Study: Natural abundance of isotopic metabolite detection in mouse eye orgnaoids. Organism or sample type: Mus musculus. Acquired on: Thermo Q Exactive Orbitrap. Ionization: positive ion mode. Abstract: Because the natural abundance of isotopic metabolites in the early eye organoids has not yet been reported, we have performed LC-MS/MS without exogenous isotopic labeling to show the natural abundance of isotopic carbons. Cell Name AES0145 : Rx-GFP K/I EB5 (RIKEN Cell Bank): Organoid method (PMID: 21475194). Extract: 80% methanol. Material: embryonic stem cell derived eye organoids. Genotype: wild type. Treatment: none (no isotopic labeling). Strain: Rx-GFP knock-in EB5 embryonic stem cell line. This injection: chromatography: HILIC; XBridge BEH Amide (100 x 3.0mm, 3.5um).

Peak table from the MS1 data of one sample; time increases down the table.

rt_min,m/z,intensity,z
2.52,138.091,9.0e4,-
2.52,126.055,8.6e4,-
2.52,195.149,6.9e4,-
2.52,137.107,6.8e4,-
2.52,171.159,5.5e4,-
2.52,209.164,4.8e4,-
2.52,155.081,4.7e4,-
2.52,139.123,4.5e4,-
2.52,188.129,3.9e4,-
2.52,150.077,3.7e4,-
2.55,166.054,2.5e5,-
2.55,164.092,1.1e5,-
2.55,128.117,1.0e5,-
2.55,87.100,8.7e4,-
2.55,90.073,7.8e4,-
2.55,110.060,7.3e4,-
2.55,149.071,4.6e4,-
2.55,201.102,4.6e4,-
2.55,176.147,3.7e4,-
2.55,141.121,3.4e4,-
2.55,158.146,3.3e4,-
2.55,160.125,3.2e4,-
2.55,156.077,3.1e4,-
2.55,156.112,3.0e4,-
2.58,154.086,5.0e4,-
2.58,173.110,4.4e4,-
2.58,186.113,3.2e4,-
2.58,154.097,2.8e4,-
2.61,77.072,6.7e4,-
2.61,233.168,3.5e4,-
2.61,203.130,3.5e4,-
2.61,149.082,3.3e4,-
2.61,122.071,3.3e4,-
2.61,126.077,3.0e4,-
2.63,77.071,9.6e4,-
2.63,553.303,4.0e4,-
2.63,143.100,3.9e4,-
2.63,162.094,3.5e4,-
2.66,519.260,1.5e5,1
2.66,551.208,8.5e4,-
2.66,133.069,7.7e4,-
2.66,492.360,7.4e4,-
2.66,101.071,3.7e4,-
2.66,85.048,3.3e4,-
2.69,513.252,3.3e5,1
2.69,497.278,3.0e5,1
2.69,132.065,2.2e5,-
2.69,535.234,1.7e5,1
2.69,533.349,1.3e5,-
2.69,251.046,1.2e5,-
2.69,185.174,1.1e5,-
2.69,688.334,8.3e4,-
2.69,690.305,8.1e4,-
2.69,114.062,7.2e4,-
2.69,677.509,6.8e4,-
2.69,263.197,5.9e4,-
2.69,126.102,5.1e4,-
2.69,123.050,4.9e4,-
2.69,639.338,3.4e4,-
2.69,82.537,2.9e4,-
2.69,78.067,2.6e4,-
2.72,591.402,2.9e5,1
2.72,672.340,2.0e5,1
2.72,508.317,9.1e4,-
2.72,132.097,8.6e4,-
2.72,114.055,7.6e4,-
2.72,244.227,4.8e4,-
2.72,128.107,3.8e4,-
2.72,118.082,3.8e4,-
2.72,491.291,3.6e4,-
2.72,116.066,3.5e4,-
2.72,132.109,3.3e4,-
2.72,105.070,3.1e4,-
2.72,133.098,3.0e4,-
2.78,132.098,5.6e4,-
2.78,189.124,4.1e4,-
2.80,416.267,7.5e4,-
2.80,116.108,4.2e4,-
2.80,174.141,3.9e4,-
2.83,83.063,8.1e4,-
2.83,171.131,4.1e4,-
2.86,695.356,4.4e5,1
2.86,72.813,2.6e5,-
2.86,83.063,1.0e5,-
2.86,155.091,9.1e4,-
2.89,675.259,6.5e5,1
2.89,659.285,5.5e5,1
2.89,72.813,5.2e5,-
2.89,700.310,1.5e5,-
2.89,383.126,9.8e4,-
2.89,179.139,9.2e4,-
2.89,195.113,5.1e4,-
2.91,812.541,1.9e5,-
2.91,427.211,1.6e5,-
2.91,163.581,1.5e5,-
2.91,713.368,1.3e5,-
2.91,207.162,1.2e5,-
2.91,836.541,1.0e5,-
2.91,168.113,9.8e4,-
2.91,177.124,9.8e4,-
2.91,296.172,8.4e4,-
2.91,185.110,8.3e4,-
2.91,237.172,8.1e4,-
2.91,231.163,7.7e4,-
2.91,216.180,7.5e4,-
2.91,189.133,6.7e4,-
2.91,161.128,5.7e4,-
2.91,312.200,4.6e4,-
2.94,562.412,3.8e5,-
2.94,592.387,3.3e5,1
2.94,774.132,3.0e5,1
2.94,838.555,2.6e5,1
2.94,371.101,2.6e5,-
2.94,506.254,2.6e5,-
2.94,728.147,2.3e5,1
2.94,594.403,2.0e5,-
2.94,654.272,1.7e5,-
2.94,802.167,1.6e5,-
2.94,738.173,1.0e5,-
2.94,194.128,7.7e4,-
2.94,199.145,7.7e4,-
2.94,210.153,7.4e4,-
2.94,225.170,7.2e4,-
2.94,211.144,6.7e4,-
2.97,569.384,4.9e5,1
2.97,599.337,3.4e5,-
2.97,559.365,3.2e5,-
2.97,60.598,3.0e5,-
2.97,421.295,3.0e5,-
2.97,498.343,2.6e5,-
2.97,649.123,2.6e5,1
2.97,601.353,2.4e5,-
2.97,425.287,2.4e5,-
2.97,654.130,2.3e5,-
2.97,519.371,2.3e5,-
2.97,441.261,2.0e5,-
2.97,700.113,2.0e5,-
2.97,840.571,2.0e5,-
2.97,848.149,2.0e5,1
2.97,788.540,2.0e5,-
2.97,576.391,2.0e5,-
2.97,380.282,1.9e5,-
2.97,814.556,1.8e5,1
2.97,596.418,1.8e5,-
2.97,585.378,1.7e5,-
2.97,223.063,1.4e5,-
2.97,638.335,1.4e5,-
2.97,575.105,1.4e5,-
2.97,235.166,1.1e5,-
2.97,663.452,1.0e5,-
2.97,169.097,9.8e4,-
2.97,235.154,5.9e4,-
2.97,179.118,5.9e4,-
2.97,227.139,5.7e4,-
2.97,187.152,5.4e4,-
3.00,307.194,4.5e5,-
3.00,585.357,4.2e5,1
3.00,543.371,3.8e5,1
3.00,790.555,2.6e5,1
3.00,542.206,1.9e5,-
3.00,490.344,1.8e5,-
3.00,583.363,1.7e5,-
3.00,475.344,1.6e5,-
3.00,394.262,1.6e5,-
3.00,198.053,1.4e5,-
3.00,248.059,7.5e4,-
3.00,133.087,7.2e4,-
3.00,233.159,6.3e4,-
3.03,523.245,7.2e5,-
3.03,529.392,4.8e5,1
3.03,173.132,3.9e5,-
3.03,198.185,3.7e5,-
3.03,784.155,3.6e5,1
3.03,208.169,3.4e5,-
3.03,792.571,3.3e5,-
3.03,347.261,3.2e5,-
3.03,433.334,3.0e5,-
3.03,209.177,2.7e5,-
3.03,507.272,2.6e5,-
3.03,297.242,2.5e5,-
3.03,163.148,2.5e5,-
3.03,723.140,2.2e5,1
3.03,306.242,2.2e5,-
3.03,612.162,2.1e5,1
3.03,424.282,2.0e5,-
3.03,429.302,2.0e5,-
3.03,415.323,1.9e5,-
3.03,580.111,1.8e5,-
3.03,339.289,1.8e5,-
3.03,510.378,1.7e5,-
3.03,816.571,1.6e5,-
3.03,431.318,1.5e5,-
3.03,211.169,1.5e5,-
3.03,764.540,1.4e5,-
3.03,515.331,1.2e5,-
3.03,433.298,1.2e5,-
3.03,91.058,1.2e5,-
3.03,564.426,1.1e5,-
3.03,193.119,1.1e5,-
3.03,249.185,1.1e5,-
